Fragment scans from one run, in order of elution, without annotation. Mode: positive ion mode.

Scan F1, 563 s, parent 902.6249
m/z | 117.0904 | 389.2542 | 447.2952 | 505.3337 | 563.3779 | 621.4225 | 679.4639 | 737.5038 | 795.5499 | 853.5869 | 899.6435 | 900.1473 | 900.6495 | 902.6257
Intensity | 18 | 14 | 19 | 24 | 26 | 18 | 26 | 22 | 18 | 15 | 18 | 187 | 192 | 1000

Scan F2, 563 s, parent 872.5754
m/z | 87.0439 | 99.0826 | 203.1297 | 229.1415 | 258.1645 | 710.6740 | 711.6677 | 849.5768 | 850.0717 | 850.5707 | 868.6396 | 870.1029 | 870.5993 | 872.5776
Intensity | 159 | 60 | 47 | 37 | 55 | 61 | 40 | 133 | 83 | 42 | 42 | 374 | 281 | 1000

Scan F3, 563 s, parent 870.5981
m/z | 87.0447 | 117.0902 | 207.1236 | 710.6704 | 711.6778 | 849.5803 | 850.0798 | 850.5807 | 851.5828 | 866.5925 | 867.6341 | 868.1186 | 868.6277 | 870.5999
Intensity | 806 | 135 | 139 | 365 | 195 | 378 | 219 | 234 | 111 | 132 | 223 | 197 | 207 | 1000

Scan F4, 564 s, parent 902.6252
m/z | 117.0908 | 175.1319 | 389.2517 | 447.2939 | 505.3360 | 563.3774 | 621.4157 | 679.4575 | 737.4985 | 795.5444 | 853.5867 | 900.1490 | 900.6509 | 902.6258
Intensity | 12 | 16 | 16 | 19 | 19 | 24 | 20 | 23 | 23 | 22 | 14 | 155 | 155 | 1000

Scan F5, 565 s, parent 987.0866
m/z | 901.6255 | 902.1273 | 902.6266 | 902.9944 | 903.1271 | 903.6321 | 904.1324 | 904.6352 | 905.1345
Intensity | 39 | 36 | 1000 | 32 | 993 | 511 | 241 | 80 | 41

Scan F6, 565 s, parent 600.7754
m/z | 81.0317 | 99.0799 | 215.1442 | 247.8322 | 248.1668 | 267.1778 | 273.1866 | 331.2097 | 351.2271 | 389.2505 | 409.2641 | 438.2909 | 447.2933 | 505.3316
Intensity | 490 | 522 | 577 | 723 | 474 | 536 | 549 | 634 | 730 | 847 | 588 | 650 | 1000 | 357

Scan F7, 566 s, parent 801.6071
m/z | 87.0458 | 99.0786 | 157.1223 | 206.1383 | 213.1113 | 227.2104 | 785.5316 | 797.5588 | 797.6533 | 798.5856 | 798.6561 | 799.5711 | 799.6660 | 801.6082
Intensity | 70 | 68 | 60 | 49 | 58 | 68 | 52 | 92 | 148 | 96 | 123 | 108 | 90 | 1000

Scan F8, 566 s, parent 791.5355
m/z | 87.0432 | 97.0627 | 99.0804 | 157.1219 | 227.2008 | 233.1750 | 748.4753 | 768.5234 | 769.0327 | 787.5581 | 788.5555 | 789.0642 | 789.5571 | 791.5381
Intensity | 50 | 62 | 129 | 144 | 136 | 62 | 68 | 51 | 57 | 103 | 76 | 205 | 443 | 1000

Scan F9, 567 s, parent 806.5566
m/z | 99.0805 | 117.0901 | 139.1098 | 215.1550 | 273.1892 | 741.5664 | 798.0450 | 802.6069 | 803.2002 | 803.5393 | 803.6063 | 804.0894 | 804.5920 | 806.5569
Intensity | 112 | 85 | 50 | 50 | 56 | 48 | 51 | 283 | 53 | 83 | 231 | 144 | 124 | 1000

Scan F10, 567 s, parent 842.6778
m/z | 227.1995 | 337.0973 | 662.6142 | 663.6146 | 680.6209 | 681.6082 | 839.5786 | 839.9211 | 840.2626 | 840.5888 | 840.6758 | 840.8917 | 840.9352 | 841.0798
Intensity | 1000 | 298 | 624 | 437 | 982 | 437 | 337 | 341 | 498 | 287 | 398 | 330 | 341 | 430

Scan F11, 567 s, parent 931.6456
m/z | 99.0789 | 101.0696 | 115.0770 | 117.0894 | 175.1312 | 445.2780 | 496.8428 | 621.4158 | 679.4649 | 927.6793 | 928.6498 | 929.1596 | 929.6674 | 931.6467
Intensity | 41 | 52 | 32 | 72 | 60 | 31 | 35 | 46 | 32 | 48 | 66 | 98 | 163 | 1000

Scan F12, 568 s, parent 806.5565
m/z | 87.0417 | 101.0705 | 117.0907 | 157.1246 | 273.2122 | 429.2901 | 802.5476 | 802.6082 | 802.7419 | 802.8602 | 803.6049 | 804.0678 | 804.5829 | 806.5550
Intensity | 52 | 92 | 83 | 71 | 53 | 69 | 57 | 160 | 49 | 58 | 185 | 135 | 295 | 1000

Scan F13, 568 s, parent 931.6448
m/z | 117.0909 | 389.2536 | 505.3357 | 621.4200 | 679.4584 | 737.5031 | 795.5511 | 928.1633 | 928.6609 | 929.0901 | 929.1702 | 929.6678 | 930.1013 | 931.6466
Intensity | 32 | 32 | 30 | 36 | 27 | 28 | 27 | 57 | 70 | 27 | 220 | 223 | 32 | 1000

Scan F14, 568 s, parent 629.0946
m/z | 81.0331 | 99.0812 | 117.0921 | 186.1250 | 215.1441 | 233.1762 | 325.1938 | 409.2709 | 447.3016 | 525.8634 | 563.3754 | 585.5460 | 621.4037 | 629.0950
Intensity | 79 | 40 | 102 | 113 | 121 | 44 | 51 | 71 | 49 | 43 | 42 | 40 | 59 | 1000

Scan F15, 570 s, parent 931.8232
m/z | 99.0986 | 117.1126 | 175.1667 | 447.3716 | 505.4264 | 621.5368 | 679.5911 | 737.6522 | 853.7457 | 928.3361 | 928.8357 | 929.3441 | 929.8468 | 931.8206
Intensity | 20 | 23 | 23 | 17 | 22 | 33 | 25 | 17 | 24 | 39 | 55 | 181 | 233 | 1000

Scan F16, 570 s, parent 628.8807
m/z | 81.0455 | 115.0982 | 117.1129 | 175.1653 | 215.1809 | 267.2260 | 273.2386 | 389.3159 | 409.3468 | 437.3708 | 447.3777 | 621.5428 | 627.2108 | 628.8814
Intensity | 40 | 29 | 60 | 39 | 55 | 40 | 36 | 45 | 37 | 31 | 61 | 38 | 28 | 1000

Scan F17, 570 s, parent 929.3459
m/z | 99.0996 | 117.1120 | 175.1636 | 447.3766 | 505.4341 | 563.4837 | 621.5346 | 679.5851 | 737.6484 | 795.6945 | 853.7500 | 926.8801 | 927.3766 | 929.3433
Intensity | 187 | 260 | 169 | 213 | 215 | 438 | 390 | 309 | 223 | 388 | 257 | 300 | 206 | 1000

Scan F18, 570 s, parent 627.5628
m/z | 117.1128 | 186.1597 | 244.2117 | 247.8769 | 305.9275 | 344.9650 | 351.2866 | 447.3770 | 505.4285 | 545.4724 | 563.4805 | 621.5361 | 625.6208 | 627.5618
Intensity | 731 | 534 | 504 | 1000 | 479 | 487 | 491 | 697 | 611 | 509 | 585 | 564 | 872 | 663

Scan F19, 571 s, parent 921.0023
m/z | 101.1345 | 115.1184 | 117.1351 | 157.1812 | 175.2008 | 186.1954 | 233.2639 | 244.2584 | 273.2876 | 302.3204 | 563.5954 | 916.9655 | 917.4711 | 917.9765
Intensity | 447 | 542 | 951 | 412 | 665 | 437 | 608 | 678 | 684 | 483 | 444 | 768 | 1000 | 527

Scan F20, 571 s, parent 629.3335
m/z | 81.0615 | 117.1333 | 175.1996 | 186.1956 | 233.2621 | 247.9216 | 248.2614 | 267.2746 | 305.9928 | 389.4020 | 447.4602 | 505.5287 | 621.6580 | 629.3351
Intensity | 33 | 55 | 47 | 36 | 40 | 55 | 28 | 28 | 31 | 51 | 40 | 52 | 40 | 1000

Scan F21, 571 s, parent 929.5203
m/z | 117.1352 | 175.1996 | 389.4000 | 447.4597 | 505.5283 | 563.5892 | 621.6546 | 679.7183 | 680.7124 | 737.7856 | 795.8447 | 853.9161 | 927.5378 | 929.5198
Intensity | 141 | 117 | 130 | 182 | 160 | 170 | 195 | 201 | 102 | 255 | 159 | 135 | 147 | 1000

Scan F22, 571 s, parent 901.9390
m/z | 87.0771 | 175.2023 | 229.2296 | 313.3255 | 850.3843 | 878.9274 | 879.4344 | 879.9315 | 898.4910 | 899.2764 | 899.4631 | 899.9636 | 900.0474 | 901.9405
Intensity | 146 | 27 | 27 | 25 | 25 | 92 | 104 | 57 | 24 | 29 | 274 | 288 | 31 | 1000

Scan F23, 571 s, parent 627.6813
m/z | 81.0632 | 99.1179 | 117.1340 | 175.1978 | 186.1974 | 247.9249 | 267.2777 | 267.9477 | 389.3933 | 447.4590 | 505.5240 | 563.5953 | 621.6474 | 627.6815
Intensity | 613 | 676 | 855 | 941 | 582 | 848 | 1000 | 605 | 902 | 691 | 695 | 695 | 695 | 609

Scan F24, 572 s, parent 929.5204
m/z | 117.1340 | 175.1984 | 233.2625 | 447.4624 | 505.5278 | 563.5875 | 621.6547 | 679.7161 | 737.7852 | 795.8425 | 853.9147 | 927.0435 | 927.5414 | 929.5200
Intensity | 115 | 100 | 61 | 99 | 95 | 93 | 141 | 116 | 132 | 120 | 91 | 139 | 84 | 1000

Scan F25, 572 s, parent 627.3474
m/z | 81.0620 | 101.1352 | 117.1356 | 175.2002 | 186.1949 | 215.2291 | 247.9245 | 305.9902 | 409.4252 | 447.4583 | 505.5292 | 563.5876 | 621.6584 | 627.3518
Intensity | 646 | 568 | 882 | 605 | 596 | 593 | 1000 | 581 | 736 | 618 | 603 | 721 | 596 | 665

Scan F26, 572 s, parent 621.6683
m/z | 81.0625 | 115.1182 | 117.1347 | 175.1990 | 186.1912 | 244.2599 | 247.9233 | 331.3444 | 447.4640 | 467.4850 | 563.5894 | 619.3137 | 619.6029 | 619.6713
Intensity | 394 | 393 | 1000 | 401 | 385 | 454 | 468 | 435 | 447 | 505 | 528 | 601 | 627 | 547

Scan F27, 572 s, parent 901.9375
m/z | 87.0775 | 117.1350 | 157.1828 | 203.2050 | 505.5251 | 842.5662 | 850.3948 | 878.9186 | 879.4348 | 879.9291 | 899.4632 | 899.6267 | 899.9649 | 901.9414
Intensity | 175 | 23 | 35 | 34 | 30 | 28 | 25 | 73 | 76 | 51 | 304 | 23 | 336 | 1000

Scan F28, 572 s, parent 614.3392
m/z | 81.0620 | 87.0763 | 99.1162 | 108.1260 | 117.1348 | 137.1575 | 166.1906 | 175.1991 | 186.1928 | 195.2211 | 215.2325 | 233.2630 | 611.6169 | 612.6437
Intensity | 302 | 349 | 429 | 1000 | 965 | 643 | 445 | 919 | 404 | 349 | 345 | 394 | 435 | 304

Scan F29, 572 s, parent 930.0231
m/z | 117.1349 | 175.1988 | 233.2617 | 447.4633 | 505.5279 | 563.5872 | 621.6541 | 679.7216 | 737.7845 | 795.8482 | 927.0501 | 928.0451 | 928.5199 | 930.0222
Intensity | 82 | 88 | 76 | 117 | 91 | 113 | 108 | 107 | 121 | 129 | 79 | 79 | 127 | 1000

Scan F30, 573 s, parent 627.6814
m/z | 99.1168 | 117.1342 | 175.1973 | 215.2253 | 247.9268 | 267.2787 | 305.9862 | 389.3967 | 409.4207 | 447.4600 | 505.5271 | 563.5889 | 621.6520 | 625.7365
Intensity | 486 | 984 | 457 | 755 | 514 | 1000 | 514 | 669 | 549 | 644 | 749 | 482 | 1000 | 566

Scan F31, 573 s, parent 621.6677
m/z | 99.1168 | 117.1361 | 175.1975 | 244.2590 | 247.9261 | 248.2593 | 389.4031 | 447.4672 | 467.4883 | 505.5308 | 618.9800 | 619.3149 | 619.6039 | 619.6550
Intensity | 557 | 927 | 980 | 783 | 684 | 707 | 658 | 1000 | 567 | 674 | 648 | 755 | 996 | 915

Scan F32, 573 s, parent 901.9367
m/z | 87.0776 | 117.1350 | 175.2023 | 203.2037 | 679.7178 | 842.2367 | 878.9304 | 879.4368 | 879.9222 | 897.9822 | 899.4615 | 899.9661 | 900.2864 | 901.9413
Intensity | 106 | 35 | 24 | 24 | 26 | 29 | 100 | 78 | 28 | 29 | 165 | 318 | 25 | 1000

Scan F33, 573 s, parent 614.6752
m/z | 81.0623 | 87.0770 | 99.1166 | 108.1259 | 115.1192 | 117.1349 | 137.1580 | 157.1813 | 166.1921 | 175.1982 | 215.2354 | 233.2635 | 447.4634 | 505.5270
Intensity | 269 | 263 | 335 | 454 | 346 | 1000 | 388 | 256 | 240 | 257 | 371 | 553 | 279 | 307

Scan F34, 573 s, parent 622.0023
m/z | 81.0621 | 99.1179 | 117.1347 | 175.1991 | 186.1951 | 215.2269 | 247.9233 | 267.2783 | 273.2919 | 409.4196 | 438.4583 | 505.5264 | 619.6058 | 619.6439
Intensity | 571 | 476 | 1000 | 582 | 469 | 674 | 714 | 561 | 614 | 461 | 452 | 576 | 417 | 497

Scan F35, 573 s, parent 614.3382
m/z | 81.0620 | 87.0756 | 99.1197 | 108.1268 | 115.1177 | 117.1354 | 137.1591 | 157.1818 | 166.1904 | 175.2004 | 215.2351 | 233.2610 | 447.4637 | 505.5276
Intensity | 257 | 351 | 365 | 592 | 335 | 1000 | 381 | 364 | 437 | 498 | 409 | 326 | 319 | 377

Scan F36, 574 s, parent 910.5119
m/z | 87.0783 | 99.1170 | 101.1344 | 108.1263 | 115.1200 | 117.1358 | 137.1611 | 157.1810 | 175.2000 | 204.2314 | 233.2623 | 262.2954 | 291.3232 | 320.3539
Intensity | 400 | 298 | 473 | 350 | 281 | 1000 | 224 | 346 | 924 | 404 | 838 | 508 | 496 | 255

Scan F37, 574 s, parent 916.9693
m/z | 99.1172 | 117.1348 | 175.1985 | 233.2621 | 273.2915 | 302.3212 | 447.4635 | 505.5315 | 563.5906 | 621.6522 | 679.7186 | 737.7767 | 795.8471 | 916.9668
Intensity | 385 | 720 | 433 | 384 | 329 | 313 | 366 | 343 | 494 | 606 | 437 | 484 | 313 | 1000

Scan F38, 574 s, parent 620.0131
m/z | 99.1180 | 117.1351 | 175.1969 | 186.1938 | 215.2240 | 233.2642 | 247.9243 | 267.2781 | 389.3967 | 409.4225 | 438.4534 | 447.4616 | 467.4868 | 496.5163
Intensity | 624 | 1000 | 674 | 669 | 530 | 729 | 990 | 557 | 740 | 814 | 601 | 882 | 669 | 509

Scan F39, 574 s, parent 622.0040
m/z | 117.1353 | 175.1991 | 186.1931 | 215.2255 | 233.2634 | 244.2579 | 247.9238 | 389.4011 | 438.4531 | 447.4642 | 496.5200 | 563.5845 | 619.5989 | 619.6589
Intensity | 1000 | 461 | 612 | 472 | 397 | 495 | 781 | 530 | 447 | 588 | 455 | 474 | 527 | 407

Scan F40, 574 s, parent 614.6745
m/z | 87.0774 | 99.1168 | 108.1267 | 115.1163 | 117.1353 | 137.1592 | 157.1803 | 166.1889 | 175.1998 | 215.2310 | 233.2640 | 244.2600 | 389.3993 | 447.4617
Intensity | 242 | 285 | 1000 | 359 | 625 | 442 | 265 | 457 | 365 | 666 | 440 | 301 | 293 | 246

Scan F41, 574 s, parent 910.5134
m/z | 87.0769 | 99.1182 | 101.1339 | 108.1271 | 115.1199 | 117.1344 | 157.1822 | 175.1976 | 204.2294 | 233.2639 | 262.2958 | 291.3229 | 320.3629 | 407.4549
Intensity | 555 | 256 | 166 | 309 | 427 | 1000 | 354 | 647 | 441 | 706 | 382 | 251 | 160 | 241

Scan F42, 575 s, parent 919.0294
m/z | 99.1183 | 101.1347 | 117.1349 | 175.1995 | 244.2586 | 273.2926 | 447.4625 | 505.5269 | 563.5922 | 621.6540 | 679.7177 | 737.7807 | 916.9691 | 917.4734
Intensity | 341 | 398 | 636 | 492 | 406 | 379 | 431 | 443 | 362 | 485 | 434 | 516 | 1000 | 688

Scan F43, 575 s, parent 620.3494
m/z | 81.0623 | 115.1190 | 117.1356 | 175.1975 | 186.1941 | 247.9245 | 267.2774 | 380.3924 | 389.4030 | 409.4210 | 438.4567 | 447.4661 | 467.4842 | 505.5254
Intensity | 1000 | 565 | 780 | 580 | 823 | 747 | 733 | 640 | 582 | 711 | 672 | 820 | 644 | 865

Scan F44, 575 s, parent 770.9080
m/z | 87.0763 | 117.1367 | 175.1991 | 572.7567 | 573.7667 | 590.7738 | 591.7787 | 592.7917 | 752.8882 | 753.8884 | 754.8886 | 754.9169 | 767.8789 | 770.9031
Intensity | 96 | 125 | 80 | 343 | 98 | 650 | 398 | 81 | 1000 | 521 | 112 | 114 | 107 | 95

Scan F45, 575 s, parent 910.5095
m/z | 87.0775 | 99.1176 | 101.1337 | 108.1276 | 115.1186 | 117.1352 | 137.1582 | 157.1798 | 175.1995 | 204.2310 | 233.2652 | 262.7977 | 291.3276 | 349.3907
Intensity | 465 | 235 | 338 | 254 | 374 | 752 | 215 | 272 | 1000 | 274 | 832 | 246 | 343 | 248

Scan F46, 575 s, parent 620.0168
m/z | 81.0615 | 99.1175 | 117.1354 | 175.1999 | 186.1954 | 247.9261 | 273.2903 | 380.3918 | 389.3942 | 409.4257 | 438.4550 | 447.4654 | 505.5207 | 563.5910
Intensity | 597 | 618 | 1000 | 755 | 650 | 897 | 610 | 627 | 886 | 504 | 865 | 856 | 625 | 463

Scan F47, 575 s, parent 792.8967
m/z | 87.0769 | 149.1898 | 207.2011 | 223.2611 | 233.2651 | 788.7957 | 788.8328 | 788.8818 | 789.3614 | 789.8243 | 789.8906 | 790.3596 | 790.8517 | 792.8967
Intensity | 24 | 24 | 22 | 22 | 35 | 25 | 28 | 23 | 30 | 43 | 29 | 48 | 27 | 1000

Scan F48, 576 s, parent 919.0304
m/z | 117.1348 | 175.1984 | 233.2613 | 244.2605 | 273.2893 | 447.4622 | 505.5260 | 563.5920 | 621.6514 | 679.7155 | 737.7795 | 795.8474 | 916.9700 | 917.4706
Intensity | 1000 | 696 | 518 | 641 | 769 | 491 | 773 | 606 | 598 | 663 | 621 | 495 | 914 | 917

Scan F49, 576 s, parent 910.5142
m/z | 87.0768 | 99.1175 | 101.1335 | 108.1272 | 115.1171 | 117.1359 | 137.1606 | 157.1809 | 175.1987 | 204.2307 | 233.2627 | 262.2946 | 291.3255 | 349.3943
Intensity | 297 | 349 | 589 | 274 | 321 | 1000 | 235 | 246 | 754 | 282 | 859 | 516 | 469 | 313

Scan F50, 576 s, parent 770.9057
m/z | 87.0790 | 117.1353 | 175.2004 | 215.2267 | 233.2616 | 572.7581 | 573.7637 | 590.7730 | 591.7733 | 752.8860 | 753.8972 | 754.8976 | 767.8538 | 767.9044
Intensity | 224 | 148 | 220 | 111 | 128 | 375 | 177 | 609 | 212 | 1000 | 473 | 117 | 105 | 107

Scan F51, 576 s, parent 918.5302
m/z | 117.1355 | 175.1999 | 215.2263 | 233.2624 | 244.2581 | 273.2895 | 302.3226 | 331.3537 | 447.4660 | 563.5914 | 679.7173 | 737.7806 | 795.8465 | 916.9734
Intensity | 999 | 840 | 706 | 679 | 676 | 767 | 661 | 684 | 831 | 657 | 738 | 704 | 671 | 1000

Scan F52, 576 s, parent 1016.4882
m/z | 930.9890 | 931.4877 | 931.8918 | 931.9977 | 932.5007 | 933.0045 | 933.5060 | 934.0039
Intensity | 41 | 64 | 35 | 896 | 1000 | 601 | 150 | 78

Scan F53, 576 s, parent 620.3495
m/z | 99.1183 | 117.1351 | 175.1992 | 233.2628 | 244.2577 | 247.9250 | 267.2785 | 380.3898 | 380.8914 | 389.3970 | 409.4224 | 438.4547 | 447.4612 | 505.5291
Intensity | 709 | 1000 | 941 | 717 | 611 | 844 | 596 | 613 | 576 | 965 | 789 | 859 | 652 | 828

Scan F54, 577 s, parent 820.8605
m/z | 101.1095 | 117.1350 | 157.1805 | 175.1953 | 235.2497 | 337.2301 | 797.8569 | 816.8802 | 817.3679 | 817.8637 | 818.3943 | 818.8887 | 819.0327 | 820.8677
Intensity | 72 | 124 | 131 | 58 | 61 | 54 | 70 | 71 | 52 | 65 | 386 | 340 | 59 | 1000

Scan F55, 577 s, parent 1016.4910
m/z | 930.9814 | 931.4904 | 931.8888 | 931.9993 | 932.5012 | 933.0047 | 933.5087 | 934.0068
Intensity | 38 | 53 | 40 | 867 | 1000 | 517 | 235 | 79

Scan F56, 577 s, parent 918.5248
m/z | 99.1189 | 117.1348 | 175.1990 | 215.2265 | 233.2633 | 244.2583 | 273.2904 | 302.3239 | 447.4647 | 505.5288 | 563.5925 | 679.7155 | 737.7864 | 795.8451
Intensity | 733 | 1000 | 809 | 709 | 748 | 955 | 695 | 693 | 980 | 697 | 700 | 799 | 837 | 712

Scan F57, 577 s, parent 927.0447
m/z | 117.1354 | 175.1993 | 389.4000 | 447.4635 | 505.5314 | 563.5916 | 621.6556 | 679.7197 | 680.7173 | 737.7812 | 738.7842 | 795.8489 | 853.9103 | 911.9756
Intensity | 403 | 422 | 543 | 609 | 628 | 725 | 1000 | 823 | 396 | 925 | 385 | 590 | 696 | 410

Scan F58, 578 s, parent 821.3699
m/z | 99.1184 | 117.1322 | 157.1813 | 175.2025 | 233.2599 | 235.2450 | 291.3306 | 429.4482 | 797.8528 | 818.3871 | 818.7914 | 818.8887 | 819.3890 | 821.3700
Intensity | 135 | 98 | 127 | 78 | 77 | 70 | 85 | 55 | 79 | 357 | 69 | 298 | 213 | 1000

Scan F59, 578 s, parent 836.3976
m/z | 87.0766 | 99.1181 | 101.1319 | 247.9231 | 305.9962 | 389.3978 | 467.4806 | 496.5137 | 737.7921 | 783.4923 | 833.9082 | 833.9540 | 834.4154 | 836.3979
Intensity | 284 | 240 | 132 | 134 | 135 | 229 | 219 | 177 | 132 | 202 | 261 | 156 | 135 | 1000

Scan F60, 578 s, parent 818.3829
m/z | 101.1362 | 117.1361 | 157.1827 | 764.8191 | 769.2950 | 797.8579 | 798.3500 | 798.8679 | 814.8539 | 815.3391 | 815.8671 | 816.3652 | 816.8509 | 818.3891
Intensity | 186 | 360 | 257 | 257 | 245 | 262 | 540 | 183 | 767 | 1000 | 994 | 699 | 484 | 316

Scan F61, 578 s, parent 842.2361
m/z | 87.0788 | 99.1201 | 175.2005 | 233.2690 | 337.2263 | 438.4624 | 505.5257 | 554.5795 | 671.2112 | 837.9252 | 838.9131 | 840.2544 | 840.5803 | 842.2353
Intensity | 81 | 60 | 54 | 60 | 60 | 56 | 60 | 60 | 53 | 63 | 82 | 159 | 126 | 1000

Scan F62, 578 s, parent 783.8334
m/z | 87.0764 | 157.1803 | 233.2622 | 258.2636 | 371.3776 | 389.3835 | 779.8149 | 780.1916 | 780.8338 | 781.5148 | 781.8375 | 781.8983 | 782.1760 | 783.8357
Intensity | 192 | 98 | 114 | 107 | 121 | 100 | 167 | 159 | 147 | 271 | 468 | 138 | 131 | 1000

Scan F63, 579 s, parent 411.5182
m/z | 95.1205 | 109.1385 | 119.1314 | 141.0362 | 149.1146 | 163.2104 | 177.2224 | 187.2154 | 216.2389 | 241.2057 | 262.1449 | 287.1710 | 365.3183 | 377.4189
Intensity | 475 | 610 | 475 | 525 | 390 | 1000 | 407 | 407 | 458 | 424 | 475 | 508 | 424 | 458

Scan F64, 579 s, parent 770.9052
m/z | 87.0777 | 117.1366 | 157.1808 | 175.2002 | 233.2651 | 572.7579 | 573.7588 | 574.7766 | 590.7759 | 591.7865 | 752.8879 | 753.8912 | 754.9021 | 767.8793
Intensity | 238 | 140 | 101 | 116 | 161 | 218 | 132 | 121 | 507 | 302 | 1000 | 392 | 102 | 102

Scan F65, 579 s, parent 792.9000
m/z | 87.0749 | 262.8070 | 319.3498 | 337.2392 | 365.2918 | 482.4941 | 623.7031 | 629.8312 | 747.7789 | 789.3484 | 789.8448 | 789.8914 | 790.8773 | 792.8948
Intensity | 30 | 20 | 19 | 21 | 18 | 35 | 20 | 21 | 23 | 33 | 48 | 63 | 25 | 1000

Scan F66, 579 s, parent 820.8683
m/z | 87.0775 | 99.1176 | 117.1333 | 157.1827 | 215.2474 | 235.2481 | 337.2284 | 429.4581 | 797.8498 | 798.3514 | 817.9008 | 818.3842 | 818.8947 | 820.8671
Intensity | 103 | 65 | 113 | 111 | 106 | 86 | 75 | 65 | 77 | 130 | 97 | 231 | 334 | 1000

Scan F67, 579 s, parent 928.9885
m/z | 87.0760 | 117.1363 | 175.1977 | 389.4004 | 447.4644 | 505.5259 | 563.5912 | 621.6544 | 679.7188 | 737.7814 | 795.8452 | 853.9148 | 927.0416 | 928.9935
Intensity | 513 | 466 | 551 | 599 | 463 | 663 | 762 | 715 | 1000 | 879 | 759 | 458 | 518 | 593

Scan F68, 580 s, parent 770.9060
m/z | 87.0779 | 175.1971 | 234.2743 | 572.7596 | 573.7548 | 574.7681 | 590.7775 | 591.7751 | 592.7844 | 608.7935 | 752.8875 | 753.8922 | 754.8947 | 767.8862
Intensity | 126 | 138 | 73 | 414 | 96 | 89 | 779 | 380 | 104 | 85 | 1000 | 524 | 160 | 129

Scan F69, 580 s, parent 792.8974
m/z | 87.0764 | 117.1365 | 157.1851 | 175.2045 | 206.2220 | 233.2626 | 353.3695 | 513.2217 | 623.7029 | 624.7165 | 789.8644 | 789.9127 | 790.9023 | 792.8963
Intensity | 23 | 14 | 20 | 19 | 14 | 33 | 14 | 17 | 30 | 18 | 45 | 15 | 38 | 1000

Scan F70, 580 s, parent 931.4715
m/z | 87.0768 | 447.4633 | 505.5255 | 563.5894 | 621.6539 | 679.7213 | 737.7828 | 795.8503 | 853.9023 | 908.4644 | 928.4983 | 928.9960 | 929.5224 | 931.4797
Intensity | 188 | 103 | 169 | 150 | 147 | 174 | 167 | 106 | 108 | 124 | 241 | 231 | 864 | 1000

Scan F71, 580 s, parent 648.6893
m/z | 81.0636 | 115.1181 | 117.1374 | 337.2318 | 338.2335 | 646.6852 | 648.6897
Intensity | 36 | 38 | 41 | 1000 | 151 | 59 | 370

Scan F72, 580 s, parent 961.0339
m/z | 337.2308 | 792.9023 | 793.8965 | 794.9072 | 795.8381 | 853.9221 | 931.9937 | 957.5473 | 957.6858 | 958.0314 | 958.5520 | 958.6960 | 959.0561 | 961.0300
Intensity | 30 | 133 | 76 | 42 | 29 | 36 | 35 | 50 | 30 | 65 | 185 | 55 | 154 | 1000

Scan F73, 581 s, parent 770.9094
m/z | 81.0626 | 87.0773 | 117.1367 | 233.2603 | 572.7536 | 573.7607 | 590.7736 | 591.7780 | 608.7958 | 752.8929 | 753.8883 | 767.9008 | 768.9037 | 770.9019
Intensity | 105 | 129 | 165 | 214 | 331 | 211 | 626 | 382 | 159 | 1000 | 423 | 216 | 114 | 150

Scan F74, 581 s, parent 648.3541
m/z | 81.0618 | 115.1204 | 117.1380 | 215.2284 | 305.9902 | 325.3395 | 331.3548 | 337.2315 | 338.2371 | 445.4594 | 645.7335 | 646.6515 | 646.6970 | 648.3528
Intensity | 54 | 49 | 73 | 44 | 42 | 73 | 46 | 1000 | 137 | 41 | 39 | 57 | 70 | 699

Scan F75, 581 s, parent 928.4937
m/z | 87.0775 | 117.1350 | 175.1997 | 447.4599 | 563.5930 | 621.6545 | 679.7181 | 737.7836 | 738.7954 | 795.8580 | 853.9059 | 907.9687 | 908.4702 | 928.4989
Intensity | 709 | 434 | 406 | 333 | 413 | 576 | 415 | 470 | 268 | 269 | 335 | 398 | 405 | 1000

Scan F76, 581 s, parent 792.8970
m/z | 81.1011 | 117.1377 | 158.1850 | 261.2719 | 410.4489 | 608.6593 | 621.7152 | 689.7210 | 747.7692 | 789.3456 | 789.8387 | 789.9192 | 790.8290 | 792.8989
Intensity | 32 | 28 | 22 | 23 | 22 | 26 | 23 | 33 | 23 | 35 | 39 | 38 | 26 | 1000

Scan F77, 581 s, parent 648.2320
m/z | 117.1129 | 175.1640 | 186.1632 | 233.2199 | 244.2128 | 267.2262 | 305.9291 | 337.1671 | 338.1738 | 438.3813 | 563.4826 | 621.5347 | 646.5635 | 648.2313
Intensity | 44 | 63 | 55 | 41 | 34 | 45 | 53 | 1000 | 152 | 35 | 38 | 52 | 57 | 990

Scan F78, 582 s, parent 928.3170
m/z | 81.0462 | 87.0604 | 175.1653 | 447.3802 | 505.4302 | 679.5856 | 737.6392 | 795.6916 | 853.7451 | 907.7878 | 908.2895 | 908.7952 | 926.3570 | 928.3177
Intensity | 188 | 521 | 221 | 244 | 201 | 253 | 468 | 256 | 192 | 472 | 298 | 219 | 173 | 1000

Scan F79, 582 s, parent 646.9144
m/z | 81.0488 | 99.0974 | 117.1121 | 186.1603 | 215.1837 | 233.2201 | 244.2115 | 267.2212 | 337.1683 | 338.1679 | 389.3282 | 447.3781 | 505.4302 | 646.9149
Intensity | 95 | 93 | 147 | 81 | 104 | 89 | 112 | 112 | 1000 | 79 | 98 | 76 | 80 | 92

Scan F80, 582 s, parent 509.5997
m/z | 88.0945 | 142.9674 | 226.2617 | 254.2965 | 255.3009 | 271.3217 | 281.3499 | 282.3007 | 282.3334 | 283.3410 | 299.3691 | 310.3653 | 327.3734 | 509.6024
Intensity | 73 | 100 | 147 | 1000 | 108 | 119 | 132 | 151 | 579 | 181 | 158 | 202 | 55 | 679

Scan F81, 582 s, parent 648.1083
m/z | 81.0317 | 117.0909 | 175.1333 | 186.1240 | 215.1465 | 233.1741 | 273.1774 | 305.8749 | 337.1049 | 338.1079 | 447.2975 | 621.4156 | 646.4553 | 648.1081
Intensity | 43 | 79 | 53 | 60 | 46 | 37 | 33 | 42 | 562 | 68 | 42 | 54 | 44 | 1000

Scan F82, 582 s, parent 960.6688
m/z | 117.0908 | 389.2546 | 447.2926 | 505.3361 | 563.3795 | 679.4597 | 737.4979 | 795.5403 | 853.5875 | 957.1821 | 957.6749 | 958.1851 | 958.6909 | 960.6664
Intensity | 18 | 27 | 29 | 36 | 19 | 22 | 31 | 33 | 21 | 37 | 45 | 135 | 176 | 1000

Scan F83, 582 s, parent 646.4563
m/z | 115.0730 | 117.0906 | 157.1200 | 186.1263 | 215.1455 | 247.8290 | 267.1768 | 273.1886 | 337.1054 | 409.2734 | 447.2934 | 505.3350 | 563.3717 | 621.4149
Intensity | 163 | 218 | 119 | 125 | 114 | 134 | 122 | 157 | 1000 | 151 | 145 | 118 | 116 | 164

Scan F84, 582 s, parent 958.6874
m/z | 101.0985 | 175.1327 | 389.2484 | 505.3400 | 561.3586 | 563.3849 | 621.4169 | 679.4565 | 737.4984 | 738.5117 | 795.5533 | 796.5457 | 853.5834 | 958.6913
Intensity | 153 | 125 | 126 | 213 | 143 | 291 | 186 | 274 | 161 | 149 | 196 | 123 | 245 | 1000

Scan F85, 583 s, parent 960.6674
m/z | 99.0786 | 115.0758 | 389.2530 | 447.2994 | 505.3423 | 679.4633 | 680.4601 | 737.5029 | 795.5446 | 957.1856 | 957.6762 | 958.1915 | 958.6936 | 960.6683
Intensity | 17 | 15 | 17 | 17 | 15 | 15 | 15 | 29 | 20 | 33 | 37 | 157 | 183 | 1000

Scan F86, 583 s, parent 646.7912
m/z | 117.0904 | 233.1740 | 244.1653 | 247.8292 | 267.1780 | 273.1843 | 325.2197 | 337.1040 | 389.2525 | 409.2726 | 447.2964 | 505.3369 | 563.3796 | 621.4231
Intensity | 156 | 101 | 110 | 165 | 287 | 98 | 145 | 1000 | 147 | 123 | 99 | 196 | 114 | 171

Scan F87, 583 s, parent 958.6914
m/z | 117.0910 | 175.1322 | 447.2916 | 505.3358 | 563.3748 | 621.4218 | 679.4581 | 737.5081 | 795.5505 | 853.5840 | 911.6308 | 956.2162 | 957.1840 | 958.6880
Intensity | 137 | 154 | 114 | 126 | 188 | 142 | 254 | 231 | 190 | 154 | 125 | 115 | 207 | 1000

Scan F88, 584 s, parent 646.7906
m/z | 81.0303 | 99.0804 | 117.0913 | 186.1245 | 215.1459 | 244.1660 | 247.8298 | 267.1767 | 286.8606 | 325.2143 | 337.1040 | 447.2907 | 621.4234 | 646.7881
Intensity | 300 | 213 | 532 | 280 | 267 | 218 | 294 | 231 | 218 | 207 | 1000 | 296 | 253 | 235

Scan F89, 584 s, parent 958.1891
m/z | 117.0887 | 175.1313 | 233.1758 | 389.2475 | 447.2927 | 505.3351 | 563.3775 | 619.4042 | 621.4162 | 679.4574 | 737.5012 | 795.5447 | 853.5934 | 958.1890
Intensity | 109 | 115 | 93 | 136 | 121 | 160 | 179 | 91 | 233 | 172 | 229 | 214 | 120 | 1000

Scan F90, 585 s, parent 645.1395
m/z | 99.0790 | 117.0916 | 175.1334 | 186.1235 | 215.1456 | 247.8286 | 267.1775 | 306.2070 | 389.2493 | 409.2666 | 447.2924 | 505.3311 | 563.3771 | 621.4208
Intensity | 508 | 1000 | 480 | 600 | 517 | 588 | 716 | 559 | 440 | 476 | 587 | 555 | 551 | 520

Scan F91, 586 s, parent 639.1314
m/z | 81.0313 | 99.0798 | 115.0747 | 117.0903 | 175.1352 | 267.1781 | 325.1997 | 337.1029 | 380.2517 | 389.2520 | 409.2721 | 438.2949 | 447.2977 | 505.3362
Intensity | 686 | 481 | 427 | 1000 | 419 | 442 | 822 | 727 | 487 | 856 | 947 | 632 | 832 | 715

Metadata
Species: Homo sapiens
Mass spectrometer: maXis
Preparation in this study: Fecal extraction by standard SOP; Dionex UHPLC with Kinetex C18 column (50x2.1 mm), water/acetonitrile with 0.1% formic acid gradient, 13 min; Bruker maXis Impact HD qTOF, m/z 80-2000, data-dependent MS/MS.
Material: feces
Study: Danone fermentation study
Tags: fecal, fermentation, fermented foods
Accession: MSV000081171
